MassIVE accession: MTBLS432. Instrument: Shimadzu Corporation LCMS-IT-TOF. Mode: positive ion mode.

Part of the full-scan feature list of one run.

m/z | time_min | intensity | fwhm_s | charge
253.068 | 0.95 | 6.7e5 | 7 | -
615.036 | 0.95 | 5.7e5 | 7 | 1
193.032 | 0.95 | 3.8e5 | 7 | -
231.098 | 0.97 | 2.5e6 | 4 | -
142.123 | 0.97 | 7.7e5 | 5 | -
361.170 | 1.00 | 3.7e6 | 6 | -
391.024 | 1.00 | 4.2e5 | 5 | -
269.124 | 1.02 | 9.7e5 | 7 | -
250.039 | 1.04 | 3.7e6 | 3 | -
302.088 | 1.04 | 1.5e6 | 3 | -
286.142 | 1.04 | 1.4e6 | 6 | 1
203.139 | 1.04 | 1.1e6 | 6 | -
258.106 | 1.04 | 8.4e5 | 4 | -
186.022 | 1.04 | 6.2e5 | 7 | -
288.114 | 1.04 | 4.2e5 | 8 | -
204.123 | 1.05 | 2.1e6 | 4 | -
451.155 | 1.07 | 5.0e6 | 7 | -
334.140 | 1.07 | 5.7e5 | 10 | -
314.123 | 1.09 | 3.7e6 | 5 | 1
250.037 | 1.12 | 9.3e5 | 6 | -
231.098 | 1.14 | 8.3e5 | 4 | -
302.088 | 1.15 | 2.1e6 | 4 | -
294.145 | 1.15 | 2.0e6 | 4 | -
351.157 | 1.15 | 1.9e6 | 5 | -
406.178 | 1.15 | 6.5e5 | 7 | 1
303.088 | 1.15 | 3.8e5 | 4 | -
273.109 | 1.17 | 4.7e6 | 4 | -
343.159 | 1.17 | 4.1e6 | 3 | -
215.015 | 1.17 | 1.4e6 | 4 | -
230.990 | 1.17 | 9.6e5 | 4 | -
438.977 | 1.17 | 6.8e5 | 3 | -
407.029 | 1.17 | 3.7e5 | 5 | -
258.108 | 1.19 | 4.0e6 | 3 | -
341.045 | 1.19 | 5.9e5 | 4 | -
190.117 | 1.19 | 5.2e5 | 7 | -
282.120 | 1.20 | 1.9e7 | 3 | 1
229.155 | 1.20 | 1.2e7 | 10 | -
263.131 | 1.22 | 3.0e6 | 7 | 1
426.060 | 1.22 | 9.4e5 | 6 | -
262.507 | 1.22 | 6.0e5 | 6 | -
313.137 | 1.22 | 4.1e5 | 6 | -
218.113 | 1.29 | 3.8e5 | 5 | -
202.118 | 1.30 | 2.6e6 | 6 | 1
301.150 | 1.32 | 4.1e6 | 5 | 1
204.133 | 1.32 | 4.0e6 | 3 | -
420.193 | 1.32 | 1.6e6 | 5 | 1
241.155 | 1.34 | 3.2e6 | 18 | -
304.146 | 1.34 | 1.8e6 | 4 | -
314.125 | 1.35 | 4.4e5 | 3 | -
240.111 | 1.37 | 6.9e6 | 3 | -
483.218 | 1.37 | 1.8e6 | 3 | -
208.060 | 1.37 | 4.0e5 | 6 | -
223.020 | 1.39 | 7.2e5 | 5 | -
242.157 | 1.40 | 4.8e5 | 19 | -
539.172 | 1.40 | 4.3e5 | 4 | -
384.147 | 1.42 | 6.9e5 | 6 | 1
298.113 | 1.44 | 1.9e6 | 4 | 1
270.119 | 1.45 | 9.8e5 | 5 | -
344.132 | 1.50 | 2.2e6 | 5 | -
248.150 | 1.52 | 3.8e6 | 5 | 1
421.140 | 1.52 | 8.1e5 | 5 | 1
383.093 | 1.52 | 4.8e5 | 5 | -
399.066 | 1.52 | 3.9e5 | 4 | 1
436.200 | 1.55 | 3.8e5 | 6 | -
271.141 | 1.57 | 1.3e7 | 7 | 1
541.273 | 1.57 | 2.4e6 | 6 | 1
271.522 | 1.57 | 3.8e5 | 5 | -
204.133 | 1.60 | 1.2e6 | 7 | -
315.164 | 1.69 | 5.3e5 | 5 | -
262.037 | 1.70 | 4.8e5 | 7 | -
319.064 | 1.72 | 1.6e6 | 6 | 1
341.043 | 1.72 | 4.3e5 | 6 | -
245.161 | 1.75 | 1.3e6 | 5 | -
526.125 | 1.75 | 3.9e5 | 6 | 1
286.093 | 1.77 | 3.5e6 | 5 | 1
268.092 | 1.79 | 4.6e5 | 5 | -
259.164 | 1.80 | 5.5e5 | 5 | -
353.133 | 1.84 | 4.2e6 | 7 | 1
229.154 | 1.84 | 1.9e6 | 9 | -
336.106 | 1.84 | 4.3e5 | 4 | 1
365.170 | 1.87 | 4.0e6 | 5 | 1
289.151 | 1.87 | 1.1e6 | 6 | -
515.208 | 1.90 | 1.8e6 | 5 | 1
250.075 | 1.90 | 1.1e6 | 5 | -
258.109 | 1.90 | 9.8e5 | 4 | -
391.096 | 1.90 | 5.3e5 | 5 | -
305.041 | 1.92 | 5.7e5 | 7 | 1
174.124 | 1.94 | 8.9e5 | 6 | 1
291.105 | 1.95 | 4.8e5 | 10 | -
304.102 | 1.95 | 3.7e5 | 7 | -
285.100 | 2.02 | 1.3e6 | 4 | -
483.081 | 2.02 | 4.0e5 | 6 | -
267.136 | 2.09 | 1.7e7 | 7 | 1
533.260 | 2.09 | 2.0e6 | 5 | 1
267.515 | 2.09 | 4.4e5 | 6 | -
276.143 | 2.12 | 5.9e5 | 8 | -
245.161 | 2.14 | 1.8e6 | 5 | -
297.145 | 2.17 | 2.4e6 | 5 | 1
333.146 | 2.17 | 1.7e6 | 5 | 1
221.092 | 2.17 | 1.0e6 | 4 | -
310.173 | 2.17 | 4.6e5 | 5 | -
413.102 | 2.19 | 1.3e6 | 6 | 1
203.082 | 2.19 | 1.0e6 | 5 | -
408.147 | 2.19 | 9.6e5 | 5 | -
433.142 | 2.19 | 4.7e5 | 6 | 1
429.076 | 2.20 | 4.5e5 | 6 | -
240.170 | 2.22 | 3.1e6 | 5 | -
397.120 | 2.22 | 4.8e5 | 4 | -
313.143 | 2.22 | 3.8e5 | 4 | -
268.104 | 2.24 | 3.8e6 | 4 | 1
271.139 | 2.24 | 7.6e5 | 8 | -
316.137 | 2.24 | 4.4e5 | 4 | -
297.145 | 2.29 | 2.2e6 | 7 | -
276.145 | 2.35 | 3.2e6 | 5 | -
153.067 | 2.37 | 5.4e5 | 4 | -
239.101 | 2.39 | 2.8e6 | 7 | 1
255.075 | 2.39 | 1.1e6 | 7 | -
455.209 | 2.40 | 5.5e6 | 6 | 1
217.117 | 2.40 | 1.2e6 | 6 | -
323.181 | 2.42 | 1.1e6 | 4 | -
438.186 | 2.42 | 4.9e5 | 6 | -
240.036 | 2.45 | 5.8e5 | 7 | -
284.101 | 2.49 | 1.0e6 | 5 | -
326.084 | 2.49 | 6.2e5 | 7 | -
307.041 | 2.49 | 3.7e5 | 4 | -
330.058 | 2.62 | 3.3e6 | 5 | 1
301.138 | 2.62 | 9.0e5 | 5 | 1
290.134 | 2.64 | 5.1e5 | 13 | -
254.111 | 2.70 | 7.3e5 | 12 | -
232.130 | 2.70 | 5.3e5 | 8 | -
485.229 | 2.70 | 4.7e5 | 8 | -
307.058 | 2.75 | 1.6e6 | 6 | 1
289.049 | 2.75 | 4.4e5 | 7 | -
257.115 | 2.77 | 5.8e5 | 7 | -
262.166 | 2.90 | 7.7e5 | 8 | -
375.109 | 2.95 | 7.0e5 | 5 | 1
343.193 | 3.10 | 4.3e5 | 9 | -
271.094 | 3.17 | 1.8e6 | 6 | -
325.083 | 3.32 | 3.4e6 | 5 | -
341.057 | 3.32 | 8.9e5 | 4 | -
322.078 | 3.32 | 5.8e5 | 6 | -
267.086 | 3.32 | 4.3e5 | 6 | -
215.139 | 3.34 | 3.7e5 | 9 | -
281.149 | 3.37 | 8.7e5 | 4 | -
333.146 | 3.39 | 4.7e6 | 6 | 1
307.059 | 3.44 | 1.0e6 | 7 | -
307.118 | 3.45 | 1.7e6 | 6 | -
254.148 | 3.45 | 8.1e5 | 5 | -
283.128 | 3.47 | 1.3e6 | 5 | -
313.137 | 3.47 | 1.3e6 | 5 | -
297.143 | 3.47 | 4.8e5 | 7 | -
267.134 | 3.49 | 8.2e5 | 5 | 1
239.100 | 3.52 | 1.6e6 | 12 | 1
455.207 | 3.55 | 1.0e6 | 10 | 1
354.200 | 3.55 | 7.1e5 | 5 | -
217.117 | 3.57 | 6.0e5 | 9 | 1
382.193 | 3.59 | 6.1e5 | 6 | -
297.109 | 3.59 | 5.9e5 | 9 | -
434.185 | 3.59 | 5.5e5 | 5 | 1
292.201 | 3.64 | 1.4e6 | 6 | -
303.070 | 3.64 | 1.0e6 | 7 | -
325.051 | 3.64 | 5.8e5 | 5 | -
367.149 | 3.65 | 5.5e6 | 7 | 1
254.162 | 3.65 | 8.2e5 | 6 | -
241.094 | 3.69 | 3.9e5 | 4 | -
376.090 | 3.70 | 7.0e5 | 4 | -
285.156 | 3.75 | 7.5e6 | 5 | 1
478.222 | 3.75 | 4.3e5 | 6 | 2
295.128 | 3.77 | 2.8e6 | 5 | -
313.139 | 3.79 | 1.0e7 | 5 | 1
402.148 | 3.80 | 2.1e6 | 4 | 1
364.097 | 3.80 | 5.8e5 | 5 | 1
342.115 | 3.80 | 5.6e5 | 4 | -
281.149 | 3.84 | 3.4e6 | 4 | -
338.085 | 3.85 | 8.9e5 | 4 | -
293.114 | 3.87 | 1.5e6 | 3 | -
578.267 | 3.87 | 4.9e5 | 3 | -
354.125 | 3.89 | 7.1e5 | 5 | -
426.730 | 3.89 | 3.9e5 | 4 | -
283.129 | 3.92 | 1.3e6 | 5 | -
435.205 | 3.94 | 5.8e5 | 4 | -
298.114 | 3.97 | 8.9e6 | 4 | -
166.073 | 3.97 | 2.6e6 | 3 | -
307.057 | 3.99 | 2.4e6 | 7 | -
289.050 | 3.99 | 6.0e5 | 4 | -
281.149 | 4.00 | 3.6e6 | 3 | -
332.165 | 4.00 | 5.9e5 | 4 | -
172.097 | 4.00 | 3.9e5 | 4 | -
366.137 | 4.02 | 1.5e6 | 4 | -
297.108 | 4.04 | 8.1e5 | 6 | -
254.104 | 4.05 | 1.6e6 | 7 | 1
354.126 | 4.05 | 8.0e5 | 6 | -
325.052 | 4.07 | 6.1e6 | 4 | 1
327.112 | 4.07 | 4.4e5 | 5 | -
303.072 | 4.09 | 1.2e7 | 6 | 1
298.112 | 4.10 | 9.3e5 | 5 | -
283.106 | 4.14 | 2.6e6 | 4 | 1
151.062 | 4.14 | 1.1e6 | 4 | -
275.125 | 4.14 | 1.0e6 | 8 | 1
408.183 | 4.15 | 9.9e5 | 12 | -
262.165 | 4.15 | 6.2e5 | 4 | -
348.174 | 4.17 | 2.1e6 | 5 | 1
281.149 | 4.20 | 2.4e6 | 6 | -
307.091 | 4.20 | 9.4e5 | 7 | -
355.097 | 4.22 | 6.3e5 | 3 | -
383.197 | 4.24 | 1.1e6 | 4 | -
231.134 | 4.25 | 4.0e6 | 5 | -
253.116 | 4.25 | 9.6e5 | 4 | -
213.123 | 4.25 | 7.9e5 | 4 | -
362.086 | 4.25 | 6.3e5 | 5 | -
343.133 | 4.30 | 4.5e5 | 6 | -
307.057 | 4.34 | 1.9e6 | 4 | -
473.174 | 4.34 | 1.3e6 | 3 | -
285.156 | 4.34 | 1.0e6 | 5 | -
228.051 | 4.35 | 5.4e5 | 5 | -
290.160 | 4.39 | 5.0e6 | 6 | 1
261.145 | 4.39 | 7.1e5 | 4 | -
490.746 | 4.39 | 7.0e5 | 4 | -
327.152 | 4.40 | 5.2e6 | 4 | -
286.105 | 4.40 | 3.0e6 | 4 | -
154.062 | 4.40 | 1.3e6 | 3 | -
227.103 | 4.45 | 1.4e6 | 5 | -
281.150 | 4.45 | 1.1e6 | 7 | -
475.179 | 4.45 | 9.1e5 | 3 | 1
453.195 | 4.45 | 7.6e5 | 3 | -
297.145 | 4.47 | 3.9e6 | 7 | 1
568.273 | 4.49 | 4.1e5 | 7 | 1
505.233 | 4.50 | 4.2e5 | 5 | 2
357.173 | 4.52 | 4.3e5 | 5 | -
220.119 | 4.54 | 7.6e6 | 5 | 1
242.102 | 4.54 | 4.0e6 | 5 | -
473.174 | 4.54 | 3.2e6 | 4 | -
313.139 | 4.54 | 2.8e6 | 5 | -
461.206 | 4.54 | 1.7e6 | 3 | 1
327.147 | 4.54 | 1.5e6 | 4 | -
477.173 | 4.54 | 1.0e6 | 6 | -
194.103 | 4.54 | 9.1e5 | 3 | -
358.173 | 4.54 | 9.0e5 | 4 | -
202.106 | 4.54 | 6.4e5 | 5 | -
229.154 | 4.54 | 5.1e5 | 11 | -
281.149 | 4.57 | 1.4e6 | 5 | 1
440.211 | 4.57 | 5.5e5 | 10 | -
290.152 | 4.60 | 2.4e6 | 3 | -
256.118 | 4.60 | 6.7e5 | 5 | -
343.092 | 4.60 | 3.7e5 | 3 | -
294.181 | 4.62 | 2.3e6 | 4 | -
378.083 | 4.62 | 1.4e6 | 4 | -
319.147 | 4.62 | 4.1e5 | 4 | -
382.077 | 4.67 | 2.1e7 | 5 | 1
297.146 | 4.67 | 4.3e6 | 5 | -
206.044 | 4.67 | 9.8e5 | 3 | -
382.534 | 4.67 | 8.4e5 | 3 | -
404.057 | 4.67 | 8.3e5 | 4 | 1
432.207 | 4.69 | 5.9e5 | 4 | -
382.300 | 4.69 | 4.5e5 | 4 | -
382.438 | 4.69 | 4.4e5 | 4 | -
228.069 | 4.70 | 1.4e6 | 4 | -
289.138 | 4.70 | 9.0e5 | 5 | -
419.125 | 4.72 | 3.8e6 | 6 | -
376.119 | 4.72 | 2.9e6 | 6 | 1
459.194 | 4.72 | 2.8e6 | 4 | 1
420.136 | 4.72 | 1.3e6 | 4 | -
359.093 | 4.72 | 1.0e6 | 6 | -
311.120 | 4.72 | 6.9e5 | 4 | -
397.048 | 4.72 | 4.4e5 | 5 | -
381.076 | 4.74 | 2.0e6 | 6 | -
323.157 | 4.74 | 8.1e5 | 4 | -
229.117 | 4.74 | 6.7e5 | 6 | -
425.101 | 4.74 | 6.5e5 | 4 | 1
195.075 | 4.74 | 6.3e5 | 5 | -
247.130 | 4.75 | 1.1e6 | 5 | -
359.190 | 4.77 | 4.9e5 | 8 | -
311.159 | 4.80 | 3.4e6 | 4 | -
268.119 | 4.80 | 9.4e5 | 9 | -
266.151 | 4.80 | 6.3e5 | 4 | -
232.153 | 4.80 | 4.3e5 | 6 | -
305.086 | 4.82 | 4.7e5 | 8 | -
255.135 | 4.85 | 5.8e5 | 5 | -
298.147 | 4.87 | 1.2e7 | 6 | 1
192.101 | 4.87 | 5.5e5 | 4 | -
412.909 | 4.89 | 1.1e6 | 7 | -
243.134 | 4.89 | 4.9e5 | 6 | -
384.114 | 4.90 | 6.2e6 | 3 | 1
252.072 | 4.90 | 3.9e5 | 3 | -
593.281 | 4.92 | 1.6e6 | 6 | 1
412.161 | 4.92 | 4.2e5 | 4 | 1
257.160 | 4.94 | 8.0e5 | 7 | -
279.135 | 4.95 | 3.3e6 | 5 | 1
313.134 | 4.95 | 6.9e5 | 6 | -
315.134 | 4.97 | 1.0e6 | 7 | 1
333.145 | 4.97 | 5.8e5 | 8 | -
231.133 | 4.99 | 3.9e5 | 4 | -
340.181 | 5.02 | 5.0e5 | 5 | -
304.149 | 5.04 | 2.4e6 | 6 | 1
418.132 | 5.04 | 5.0e5 | 5 | -
286.137 | 5.05 | 3.8e5 | 5 | -
315.140 | 5.10 | 3.8e5 | 5 | -
248.099 | 5.14 | 7.8e5 | 7 | -
489.170 | 5.14 | 7.2e5 | 6 | -
226.107 | 5.15 | 7.8e5 | 7 | -
330.079 | 5.15 | 4.6e5 | 10 | -
273.145 | 5.20 | 5.0e6 | 4 | -
393.166 | 5.20 | 1.4e6 | 4 | 1
255.135 | 5.20 | 5.5e5 | 4 | -
304.148 | 5.25 | 1.9e6 | 10 | -
283.138 | 5.27 | 4.6e5 | 3 | -
190.106 | 5.29 | 9.0e5 | 6 | -
212.088 | 5.29 | 5.1e5 | 6 | -
172.096 | 5.29 | 4.3e5 | 4 | -
315.152 | 5.30 | 1.0e6 | 6 | -
247.128 | 5.30 | 6.5e5 | 5 | -
340.183 | 5.32 | 2.5e6 | 4 | -
285.145 | 5.32 | 1.2e6 | 4 | -
210.074 | 5.32 | 4.7e5 | 6 | -
327.152 | 5.34 | 2.0e6 | 5 | -
348.174 | 5.37 | 2.1e6 | 5 | -
348.067 | 5.37 | 7.7e5 | 4 | -
278.112 | 5.37 | 7.1e5 | 6 | -
256.129 | 5.37 | 5.1e5 | 4 | -
267.132 | 5.39 | 1.1e6 | 4 | -
605.277 | 5.39 | 5.2e5 | 6 | 2
473.291 | 5.39 | 4.4e5 | 4 | -
205.096 | 5.40 | 4.9e5 | 4 | -
270.134 | 5.42 | 3.9e6 | 4 | 1
295.162 | 5.42 | 7.3e5 | 4 | -
383.092 | 5.44 | 7.6e5 | 4 | -
309.095 | 5.44 | 4.7e5 | 4 | -
229.154 | 5.47 | 5.5e5 | 17 | -
355.141 | 5.49 | 8.9e5 | 4 | -
325.137 | 5.50 | 3.1e6 | 4 | -
576.754 | 5.50 | 4.2e5 | 4 | -
726.837 | 5.57 | 3.9e5 | 6 | 2
206.048 | 5.62 | 1.8e7 | 6 | -
207.047 | 5.62 | 3.4e6 | 5 | 1
188.034 | 5.62 | 2.2e6 | 5 | 1
178.049 | 5.62 | 2.0e6 | 5 | -
160.040 | 5.62 | 1.8e6 | 5 | 1
206.314 | 5.62 | 5.6e5 | 4 | -
206.576 | 5.62 | 4.4e5 | 5 | -
312.162 | 5.64 | 9.6e6 | 4 | 1
311.161 | 5.65 | 1.9e7 | 5 | -
160.098 | 5.65 | 3.8e5 | 5 | -
304.173 | 5.72 | 3.4e6 | 5 | -
211.057 | 5.72 | 3.9e5 | 4 | -
229.154 | 5.75 | 1.3e6 | 9 | -
281.113 | 5.77 | 2.2e6 | 4 | -
422.199 | 5.77 | 9.0e5 | 5 | -
333.146 | 5.84 | 7.0e5 | 5 | -
382.106 | 5.85 | 1.6e6 | 6 | -
351.157 | 5.85 | 7.8e5 | 9 | -
277.116 | 5.87 | 1.4e6 | 4 | 1
304.173 | 5.87 | 9.5e5 | 4 | -
240.124 | 5.90 | 1.1e6 | 4 | -
338.132 | 5.92 | 1.1e6 | 4 | -
324.152 | 5.92 | 6.4e5 | 4 | -
416.157 | 5.94 | 2.2e6 | 6 | -
269.149 | 5.95 | 8.1e5 | 4 | -
323.144 | 5.95 | 6.8e5 | 7 | -
231.170 | 6.00 | 9.5e5 | 3 | -
407.182 | 6.02 | 9.7e6 | 3 | 1
190.048 | 6.04 | 2.4e6 | 4 | 1
433.144 | 6.04 | 1.8e6 | 4 | -
390.138 | 6.04 | 1.6e6 | 3 | -
281.113 | 6.04 | 1.3e6 | 5 | -
172.040 | 6.04 | 4.0e5 | 5 | -
384.174 | 6.05 | 4.4e5 | 4 | -
297.146 | 6.07 | 2.8e6 | 4 | -
319.138 | 6.09 | 2.1e6 | 7 | -
326.167 | 6.09 | 1.1e6 | 5 | 1
457.180 | 6.10 | 5.5e5 | 4 | -
366.113 | 6.14 | 1.6e6 | 6 | -
328.100 | 6.15 | 3.4e6 | 5 | -
305.075 | 6.17 | 2.3e6 | 4 | -
326.084 | 6.19 | 3.4e6 | 4 | -
279.102 | 6.19 | 1.1e6 | 6 | -
251.134 | 6.22 | 4.0e5 | 8 | -
308.196 | 6.22 | 3.7e5 | 5 | -
426.190 | 6.25 | 3.9e5 | 3 | -
413.138 | 6.27 | 8.1e6 | 4 | -
313.139 | 6.27 | 2.2e6 | 7 | -
281.100 | 6.27 | 1.4e6 | 3 | -
453.232 | 6.27 | 6.4e5 | 4 | 1
374.139 | 6.27 | 4.6e5 | 4 | -
267.134 | 6.34 | 8.7e5 | 5 | -
312.162 | 6.37 | 5.2e5 | 4 | -
282.145 | 6.39 | 2.6e6 | 6 | -
263.105 | 6.39 | 1.7e6 | 5 | -
420.178 | 6.39 | 1.6e6 | 3 | 1
265.119 | 6.39 | 1.2e6 | 3 | -
284.145 | 6.40 | 8.0e5 | 4 | -
244.155 | 6.40 | 5.3e5 | 4 | -
353.166 | 6.45 | 2.9e6 | 3 | -
403.132 | 6.45 | 1.4e6 | 4 | -
610.318 | 6.45 | 4.1e5 | 5 | -
217.097 | 6.47 | 1.2e6 | 4 | -
288.055 | 6.47 | 4.5e5 | 4 | -
359.069 | 6.49 | 4.6e5 | 5 | -
272.093 | 6.50 | 1.2e6 | 6 | -
467.248 | 6.52 | 8.9e6 | 4 | 1
317.119 | 6.54 | 9.7e5 | 4 | -
